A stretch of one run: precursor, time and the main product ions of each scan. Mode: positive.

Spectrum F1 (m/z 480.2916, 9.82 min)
441.2961;100|477.3156;100|478.3138;80|415.2775;67|326.8092;62|318.1710;56|218.9157;52|338.3836;50|338.8890;50|179.0685;44|210.1159;44|462.5087;44|331.7932;43|437.0427;43|282.3084;42|288.9480;42|185.1191;41|354.0620;41|131.0217;40|331.7243;40|416.7551;40|445.0719;40|133.9721;39|474.3020;39|477.4105;39|478.0717;39|447.0727;38|121.0668;38|431.2827;37|192.9446;36|256.2637;36|297.1793;36|300.0821;36|342.2607;36

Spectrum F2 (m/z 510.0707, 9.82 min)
507.3324;100|254.2827;63|499.8607;57|508.3202;49|258.2799;43|499.3618;37|270.3118;34|234.0937;33|507.8811;33|500.3545;32|160.9691;32|453.7887;31|493.5677;31|158.9630;30|410.6950;30|165.0857;29|373.2186;29|492.5506;29|371.1671;29|387.2315;27|287.3096;26|331.1736;26|222.9388;25|116.0526;25|507.4130;25|256.3004;24|498.0720;24|242.2915;24|444.8620;24|207.0862;23|282.3170;23

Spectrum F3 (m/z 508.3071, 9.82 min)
188.0995;100|258.2876;73|493.5507;57|270.3232;51|375.9341;51|410.2273;47|499.8547;45|314.2391;43|241.1682;42|306.9193;42|271.3255;41|499.3476;41|373.2147;40|268.2950;39|255.2897;38|337.1363;38|505.3517;38|492.5534;38|441.3011;37|437.1592;36|350.3456;35|506.3364;34|254.2890;33|282.3169;33|227.1424;32|435.1724;32|440.1479;32|505.2935;31|226.9475;30|308.3365;30|341.3408;30|443.8593;30

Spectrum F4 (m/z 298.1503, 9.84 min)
251.1943;100|257.2361;95|231.9303;93|184.8869;87|158.9603;82|283.1715;80|158.1959;78|281.2557;78|258.2489;73|132.9120;71|146.9485;67|226.1923;67|240.9887;65

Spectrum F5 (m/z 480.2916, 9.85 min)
477.3174;100|242.2819;32|478.5345;30|478.3221;27|477.8448;25|478.4890;21|254.2899;21|153.0591;20|186.0943;20|228.2683;19|325.8309;18|125.9814;17|343.8527;17|464.5141;16|321.0419;16|173.0607;16|324.3668;16|184.8861;14|229.2768;14|400.8963;14|441.2917;13

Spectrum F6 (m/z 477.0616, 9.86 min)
475.0982;100|365.1935;86|474.1078;61|474.3014;53|475.2894;50|441.2587;46|270.3160;45|474.8174;45|256.2985;43|340.0730;43|268.0111;42|289.1304;42|349.1244;42|166.0946;41|473.0929;40|253.0645;39|462.8120;39|475.2229;37|230.7619;35|243.2773;35|473.2574;35|442.2752;33|446.7860;33|474.4700;33|475.3791;33|153.0566;32|226.9502;32|397.2188;32|366.2037;32|292.1059;31|302.2397;26|474.4223;26

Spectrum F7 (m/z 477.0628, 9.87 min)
474.0969;100|365.1793;84|441.2663;83|475.1375;75|419.2888;74|475.3254;71|474.4636;69|433.3586;64|304.2464;63|389.2067;63|474.8177;63|133.0853;61|235.1172;60|243.9416;59|270.3191;59|384.7240;58|228.9510;57|366.2183;57|411.2707;57|475.5193;55|185.8585;54|441.7686;54|242.9249;49|251.1939;49|153.0514;48|158.9628;48|210.1182;48|474.4266;48|266.1762;46|413.2670;46|460.2757;46|173.1180;45|226.9498;45|257.2930;45|117.0556;43|419.1951;43

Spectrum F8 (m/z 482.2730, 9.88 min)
480.5475;100|441.3033;5|270.3126;5|479.3194;5

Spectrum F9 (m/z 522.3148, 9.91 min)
488.3286;100|270.3149;90|520.5797;82|264.2698;78|184.8871;61|325.8272;53|317.9204;48|501.1317;46|489.3385;42|180.1378;41|182.8915;41|519.3245;41|250.1512;40|299.3683;40|380.7143;40|389.8475;40|257.2774;39|426.2255;39|518.4178;39|272.3258;38|271.3119;37|311.2821;37|520.3281;37|291.2254;36|485.7867;36|518.8459;36|284.2870;35|520.5112;35|253.2519;35|354.2636;35|506.5185;35|519.2678;35|522.3077;35|252.8688;33|286.9044;33|305.1606;33

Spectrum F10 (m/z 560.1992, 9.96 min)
558.5590;100|558.3809;74|226.9510;62|216.9210;46|401.2161;44|378.1489;41|529.8235;38|102.1322;36|391.2133;35|532.6263;35|525.8364;33|558.4977;33|288.7661;32|289.9235;32|321.0141;32|280.2626;31|526.8181;31|556.8771;31|354.9129;31|366.3645;31|480.4773;30|165.1601;29|557.5020;29|339.1019;28|421.3470;28|557.3911;28|399.2054;28|424.8964;28|305.1681;27|430.9194;27|557.3046;27|263.2888;26|286.9524;26|481.3720;26|200.9548;26|343.1411;26

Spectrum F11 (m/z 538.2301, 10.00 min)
520.5093;100|264.2677;91|265.2706;35|521.5074;32|502.5006;22|282.2806;12|236.2370;11|237.2438;9|226.9476;9|536.5818;9|184.8945;9|491.4998;8|503.5094;8|336.9313;8|534.0463;7|252.2646;7|236.1324;7|181.0396;6|303.1516;6|221.1388;6|253.2735;6|282.1515;6|320.3333;6|337.1439;6|149.1354;6|284.2932;5|401.9355;5|265.3336;5|266.2785;5|404.9144;5|520.4319;5|283.2826;5|197.9724;5|254.1402;5|285.3014;5|336.8041;5

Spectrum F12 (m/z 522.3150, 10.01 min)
520.5106;100|270.3143;93|520.5800;84|264.2704;60|502.4933;47|265.2749;44|519.3431;43|405.8330;42|518.8262;41|520.1326;39|337.9223;37|507.5191;35|411.1547;34|485.8442;34|302.9121;33|486.2874;33|500.8961;33|519.2830;33|182.9940;32|282.3217;32|385.1506;32|455.2183;32|202.0224;32|180.2342;31|488.1896;30|165.0166;29|184.8905;29|305.1609;29|482.8046;29|279.2036;28|353.1037;28|440.1894;28|520.3309;28|252.2813;27|465.5222;27|269.3064;27

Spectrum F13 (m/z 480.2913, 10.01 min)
477.3178;100|478.3254;99|464.5161;36|292.7493;35|441.2934;31|444.2532;30|254.1398;27|323.2390;27|398.2867;26|366.9318;26|204.1126;25|254.2878;24|257.3065;24|459.3423;23|380.3187;22|256.2954;21|270.9714;21|351.6989;21|365.2030;21|413.0374;21|279.1970;20|417.2588;20|242.2882;19|305.1643;19|352.3972;19|390.3078;19|329.1663;18|478.5589;18|439.1294;18|351.2065;17|477.7759;12

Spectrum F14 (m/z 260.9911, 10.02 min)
259.1079;100|218.0830;63|54.9637;55|259.0781;55|161.1004;54|185.1542;51|259.2864;49|258.9468;46

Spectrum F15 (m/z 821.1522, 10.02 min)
819.4749;100|226.9498;61|811.6227;46|438.1999;43|407.2335;41|479.9183;41|760.4839;41|265.9645;40|817.5623;40|174.9642;39|292.9741;39|686.7654;39|430.9063;38|368.8786;37|494.5734;37|566.8917;36|515.3325;35|589.3674;35|716.9653;35|818.6108;35|504.9354;34|680.9363;34|307.9066;33|503.2284;33|560.5032;33|735.3443;33|129.9869;32|725.8174;32|756.4668;31|817.5015;29|817.6337;27|480.5497;25

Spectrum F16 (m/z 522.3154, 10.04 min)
264.2712;100|265.2756;81|520.5088;76|271.3187;50|270.3175;40|520.5833;35|226.9534;32|267.2657;31|483.9510;30|252.8770;30|269.3129;30|429.1853;29|393.1952;27|502.5009;27|308.9552;27|441.8988;27|519.8467;27|136.1159;26|291.8918;26|331.2349;26|236.2392;25|252.2839;25|184.8835;25|508.8965;24|496.3498;23|519.3413;22|265.9691;22|272.2899;22|519.5745;20

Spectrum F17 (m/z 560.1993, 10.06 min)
558.5510;100|558.0145;46|557.7747;40|547.3214;39|387.4475;38|173.0801;36|119.0846;34|495.3051;33|165.0374;31|226.9525;31|424.9129;31|210.1162;30|449.2632;30|508.2646;29|542.4965;29|369.2349;29|289.9304;28|530.0711;28|158.9657;27|523.2930;27|557.4175;27|500.2159;27|556.8389;27|322.9891;26|352.8987;25|553.6133;25|558.3746;25|190.1271;25|443.8515;25|216.0338;24

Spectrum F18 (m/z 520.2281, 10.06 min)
264.2664;100|270.3176;46|265.2699;32|518.3624;32|305.1324;27|484.5432;26|517.3644;26|518.5713;23|236.2391;20|242.1896;18|251.1571;18|473.3291;18|485.8715;17|362.8987;17|319.1520;17|417.2552;17|511.8245;17|250.0639;16|514.9631;16|235.2281;16|312.2916;16|331.1233;15|361.1906;15|171.1109;14|282.2386;14|299.3383;14|303.1552;14|443.3066;14|517.5497;14|224.2306;13|226.9523;13|350.7634;13|357.1588;13|518.2931;13

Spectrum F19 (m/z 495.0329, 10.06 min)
226.9504;100|362.9248;81|158.9692;72|492.5497;57|220.9466;53|493.2283;53|141.0478;42|383.8362;40|427.8678;35|177.1140;35|453.8232;35|341.3303;34|308.8054;32|378.8227;30|362.1938;29|288.9214;27|289.0229;27|459.1938;27|268.3051;26|452.4929;25|493.3148;23|475.3066;19

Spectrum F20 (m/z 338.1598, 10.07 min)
321.3172;100|322.3185;58|193.1965;41|226.2258;40|184.1716;37|110.1062;36|212.2043;36|111.1151;35|125.1321;35|156.1403;35|191.1832;35|153.1334;34|224.2068;34|313.9680;34|261.1697;33|135.1173;32|95.0935;32|97.1011;31|109.1019;31|282.2787;31|114.0918;30|149.1342;30|237.2348;30|336.2457;30|265.2495;29|303.3093;29|277.1064;28|125.1009;27|151.1474;27|254.9754;27|219.2194;26|240.0603;26|254.2548;26|163.1508;25|296.2982;24|247.2378;21

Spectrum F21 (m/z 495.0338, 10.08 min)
226.9530;100|492.5544;73|158.9650;58|413.2707;44|460.3251;42|492.2998;39|458.9810;37|491.7770;36|149.0190;34|288.9182;34|430.2881;33|442.6535;33|343.1309;32|216.1891;31|101.0471;30|220.9379;30|395.4490;29|493.1815;28|203.8544;28|322.3423;28|242.2889;27|433.2615;27|438.2261;27|205.1038;26|379.8231;26|431.2422;26|493.3583;26|312.3379;25|437.2309;25|493.2790;25|425.8773;24|452.7981;24|447.7683;23|463.2676;23|492.2626;23|362.9175;22

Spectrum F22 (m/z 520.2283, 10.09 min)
264.2691;100|473.3160;82|451.3766;74|361.1949;61|417.2640;59|265.2731;46|517.3704;41|474.3234;40|418.2606;29|362.1971;28|249.0692;27|283.1926;27|270.3113;20|323.9774;20|517.3077;20|470.7166;19|518.3826;19|467.0535;18|379.1989;18|518.2642;18|405.8421;17|123.1189;17|246.2361;17|490.4979;17|250.0735;16|252.2707;16|234.0789;16|282.2717;16|518.4333;16|518.6146;16|305.1344;15|306.1220;15|498.9218;15|129.0518;15|413.2611;15|475.3178;15

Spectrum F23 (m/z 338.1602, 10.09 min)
321.3145;100|303.3075;64|240.2299;44|135.1174;40|109.1011;38|198.1857;38|177.1592;36|95.0851;33|170.1530;31|226.2155;31|268.2674;31|149.1350;24|114.0939;24|142.1397;23|121.1048;23|336.1885;22|111.0853;21|134.9393;21|137.1341;21|184.1814;21|297.2932;21|282.2801;20|136.1186;20|139.1516;20|153.1290;20|207.2187;19|100.0752;19|125.1322;19|296.2954;19|128.1422;19|165.1628;19|320.3373;19|308.1834;18|297.1902;17|125.0966;17|150.0265;17

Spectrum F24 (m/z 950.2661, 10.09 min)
560.5010;100|413.2648;62|561.5070;59|480.5474;59|414.2680;23|481.5551;16|226.9498;15|430.9149;14|202.0625;8|562.5118;7|469.9268;7|474.3701;7|301.1407;7|197.9756;6|344.2747;6|947.5732;6|374.6819;6|362.2434;6|310.9287;6|337.8720;6|270.9819;6|362.9305;6|382.2200;6|431.2877;6|479.2127;6|919.7875;5|859.5194;5|265.9601;5|495.2925;5|541.9177;5|573.1559;5|426.8806;5|522.6017;5|480.4909;5|498.8957;5|239.9680;5

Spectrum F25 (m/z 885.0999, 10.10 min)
495.2990;100|413.2657;51|496.3023;43|494.5641;23|158.9733;12|200.9550;10|414.2645;10|497.3038;10|301.1465;9|430.9153;6|410.4781;6|453.3785;6|492.5508;6|550.4060;6|226.9826;5|409.3297;5|415.2783;5|465.2144;5|519.8572;5|221.1657;5|388.8594;5|883.5240;5|72.0799;5|338.1610;5|363.9424;5|382.3017;5|503.1718;5|513.2842;5|610.9331;5|719.8425;5|263.1406;5|305.1826;5|409.2154;5|498.2996;5|404.2400;5|452.9845;5

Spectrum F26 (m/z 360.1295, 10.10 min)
226.8549;100|158.8950;56|159.9000;26|341.1584;20|268.1218;18|228.1381;17|301.0094;17|248.9637;17|357.0847;16|186.9777;15|237.0485;15|150.9995;15|266.0601;14|317.0317;14|318.0990;14|289.0242;13|311.0304;13|271.0163;12|177.0355;12|343.0579;12|162.8726;11|358.0652;11|326.0981;11|341.2025;11|357.1299;11

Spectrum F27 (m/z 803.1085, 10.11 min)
413.0866;100|414.0886;50|801.1564;10|415.1007;10|301.0108;10|498.7166;7|801.2208;7|188.9364;6|378.7457;6|197.8934;6|413.1766;6|226.8525;6|799.1337;6|158.8953;6|560.2676;6|188.0185;6|374.7637;6|683.6134;6|302.0079;6|264.9901;5|662.6031;5|757.8957;5|303.0185;5|375.0989;5|173.0603;5|333.1389;5|441.1252;5|469.1215;5|495.0838;5|545.5358;5|771.3151;5|265.8458;5|600.6227;5|727.3313;5|801.2910;5|416.8330;5

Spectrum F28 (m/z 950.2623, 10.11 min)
560.2614;100|413.0925;53|561.2625;37|480.3466;27|562.2596;14|226.8572;12|415.0976;12|362.7791;10|414.0893;10|495.0928;10|481.3469;7|519.1625;7|522.3793;7|522.4730;7|134.9461;7|482.3469;7|252.0247;6|329.0765;6|200.8575;6|188.9336;6|388.6729;6|483.3465;6|417.9632;6|475.8471;6|413.7796;6|300.8437;6|406.0528;5|418.0567;5|526.6292;5|270.8758;5|301.0025;5|540.6530;5|603.9726;5|948.1848;5|254.8185;5|297.1519;5

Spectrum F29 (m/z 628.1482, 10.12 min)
560.2589;100|561.2635;57|562.2607;18|495.0856;11|560.3395;10|295.0120;8|562.3573;8|133.0321;8|590.6257;8|560.4102;8|609.2016;8|336.7696;7|628.1518;7|305.0586;7|626.0689;7|252.7802;7|457.1191;7|572.2386;7|625.0139;7|557.1271;6|625.3572;6|626.2133;6|353.7611;6|376.2019;6|447.2310;6|271.0425;6|352.7513;6|624.2348;6|625.0979;6|618.1101;5|563.2825;5

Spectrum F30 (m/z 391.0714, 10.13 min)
148.9185;100|278.9615;55|279.9588;34|166.9126;33|388.9084;27|302.9818;25|388.0310;24|113.0529;23|120.9497;23|354.9390;21|340.4090;20|256.9073;19|285.0870;19|388.8309;19|104.8535;18|127.9514;18|388.9784;17|371.9872;17|236.7569;17|388.8623;17|348.9449;16|387.9801;16|256.7798;15

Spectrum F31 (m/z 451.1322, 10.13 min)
448.8803;100|416.1320;78|412.9750;75|194.9655;69|448.9406;69|381.0631;63|382.0386;63|413.9797;63|391.9639;61|202.9489;60|329.0022;58|337.9358;57|132.9894;55|449.1362;55|412.8915;54|349.0972;52|442.4991;52|391.0034;45

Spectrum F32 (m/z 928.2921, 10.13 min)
560.1092;100|561.1095;48|391.0086;35|562.1190;17|392.0107;15|494.2336;9|414.4899;6|560.1868;6|474.0150;6|563.1590;6|409.1766;6|524.2572;6|430.6767;6|209.0107;6|518.2025;5|563.1260;5|451.0694;5|413.7328;5|856.2273;5|300.7039;5|924.3517;5|773.3242;5|797.1851;5|872.0413;5|923.3419;5|394.0187;5|793.3250;5|511.2064;5|371.4003;5|456.5282;5|309.0724;4|412.9764;4|448.5082;4|508.2777;4|515.5384;4|564.0328;4

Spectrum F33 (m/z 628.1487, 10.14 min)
560.1060;100|561.1112;34|562.1095;18|624.9399;10|226.7969;9|274.9104;9|459.5556;8|498.2934;8|562.0123;8|495.7829;7|608.3158;7|171.0149;7|200.8147;7|457.1192;7|564.1131;7|624.2288;7|366.6536;7|591.4706;7|129.8987;6|275.8480;6|563.1098;6|595.0081;6|457.0044;6|462.8198;6|492.7707;6|182.0014;6|391.0152;6|542.5350;6|624.8635;6|558.1796;6|205.7788;5|362.6872;5|549.3312;5|555.9022;5|625.9588;5|561.6571;5

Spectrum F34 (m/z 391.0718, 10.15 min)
148.9847;100|279.0786;70|109.0704;49|389.0719;46|389.1448;43|164.9366;32|167.9919;31|388.1031;31|255.9020;29|255.8701;27|97.0768;26|248.2501;26|280.0905;25|295.0177;25|301.0813;25|373.2337;23

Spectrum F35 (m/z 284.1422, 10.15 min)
214.9911;100|282.2091;84|266.2161;74|132.0657;55|242.1768;53|240.8255;51|230.1202;48|230.9541;47|175.9479;46|125.1005;42|165.0823;42

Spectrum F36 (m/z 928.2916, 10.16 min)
560.3484;100|561.3494;40|391.1745;38|562.3583;16|226.8891;12|158.9253;11|522.4617;8|392.1778;8|557.3611;6|430.8057;6|456.7492;5|859.2972;5|390.1482;5|480.4136;5|728.5848;5|658.7950;5|117.0547;5|294.8554;5|555.2349;5|332.8612;5|453.7643;5|315.1431;4|817.6183;4|381.8326;4|565.2012;4|847.1153;4|870.3118;4|280.0871;4|323.0450;4|362.8425;4|844.2681;4|252.8081;4|457.7321;4

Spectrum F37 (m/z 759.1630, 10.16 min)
391.1765;100|392.1772;40|226.8896;16|757.2586;10|567.6118;7|756.3949;7|757.2800;6|393.1814;6|380.8107;6|755.2393;6|399.1057;6|341.1169;5|310.9182;5|431.7993;5|756.3215;5|279.0487;5|320.7600;5|266.8884;5|472.7717;5|691.3292;5|737.3826;5|742.2974;5|756.1870;5|216.8772;4|528.1339;4|583.7302;4|265.8888;4|430.8116;4|486.7777;4|394.1677;4|462.9538;4|540.2158;4|755.4758;4|757.1339;4|694.2991;4|746.6826;4

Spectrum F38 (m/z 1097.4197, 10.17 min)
560.3483;100|561.3517;49|226.8942;14|562.3521;12|430.8037;10|458.7161;8|558.4045;7|561.2313;6|566.4224;6|1094.8713;6|557.4879;6|840.3870;6|520.3609;6|874.0142;6|405.1553;5|360.7833;5|439.2119;5|569.1442;5|216.8625;5|621.2729;5|702.6573;5|158.9222;5|362.8281;5|379.8181;5|380.8534;5|442.7681;5|619.6619;5|670.3836;5|711.2379;5|320.7814;5|537.1306;5|558.2258;5|294.8640;5|558.2963;5|612.3375;5|634.7164;5

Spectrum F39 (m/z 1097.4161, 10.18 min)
560.4980;100|561.5033;72|562.5102;13|351.2141;6|436.9387;6|793.4575;6|522.6006;6|242.9240;6|362.9204;6|692.8188;6|364.9294;6|226.9547;6|496.9046;6|560.4376;6|567.0816;6|481.3541;5|266.9601;5|465.1920;5|469.9085;5|507.1392;5|557.4967;5|487.2757;5|527.5259;5|557.0504;5|560.9100;5|576.9633;5|692.8555;5|264.2712;5|557.0034;5|794.8428;5|815.4834;5|437.1801;5|499.8992;5|352.1024;4|602.5391;4|787.5149;4

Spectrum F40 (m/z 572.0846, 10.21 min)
569.3126;100|248.1278;77|202.1201;43|362.9434;40|400.2440;39|570.3987;35|570.3138;35|462.2729;30|267.1290;29|490.9285;27|517.7885;26|512.3677;26|175.1301;25|435.2218;25|230.1275;25|249.1309;24|298.3158;23|317.1689;23|232.1217;22|460.2732;22|226.9533;22|113.0406;21|454.9422;21|530.4457;21|554.2678;21|216.0538;21|220.1333;21|300.9685;21|312.3014;21|363.2695;21|364.9329;21|468.0547;21|569.5621;20|394.4037;19|401.2392;19|460.2426;19

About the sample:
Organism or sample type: Cyanobacteria
Acquired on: maXis
Preparation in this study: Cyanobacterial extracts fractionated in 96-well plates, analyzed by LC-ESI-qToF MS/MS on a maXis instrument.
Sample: method: LC-ESI-qToF MS/MS, maXis
Data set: Cyanobacteria
